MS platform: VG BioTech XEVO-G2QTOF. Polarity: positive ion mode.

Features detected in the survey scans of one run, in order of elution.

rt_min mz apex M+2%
4.44 205.126 1.3e2 -
4.45 210.156 4.5e2 -
4.45 1169.401 3.6e2 -
4.45 549.209 2.8e2 -
4.45 855.318 1.9e2 -
4.45 171.145 1.3e2 -
4.46 851.290 5.1e2 -
4.46 1169.386 3.4e2 -
4.46 1013.357 2.1e2 -
4.46 476.251 1.9e2 -
4.46 426.654 1.7e2 -
4.46 151.114 1.7e2 -
4.46 410.158 1.4e2 -
4.48 211.172 5.2e2 -
4.48 130.966 3.6e2 -
4.48 851.314 2.5e2 -
4.48 471.271 1.5e2 -
4.49 416.265 4.3e2 -
4.49 711.256 3.6e2 -
4.49 711.285 3.0e2 -
4.49 787.214 2.7e2 -
4.49 186.953 2.3e2 -
4.49 154.991 1.7e2 -
4.49 853.323 1.6e2 -
4.49 147.117 1.5e2 -
4.50 409.152 4.0e2 -
4.51 409.167 5.3e2 -
4.51 149.134 2.2e2 -
4.51 303.053 1.5e2 -
4.51 199.984 1.3e2 -
4.51 590.272 3.0e2 -
4.51 558.284 2.1e2 -
4.51 184.986 1.6e2 -
4.51 197.117 1.6e2 -
4.53 233.119 5.3e2 -
4.53 595.317 2.8e2 -
4.53 381.138 2.7e2 -
4.53 287.057 2.2e2 -
4.53 459.237 2.1e2 -
4.53 149.931 1.3e2 -
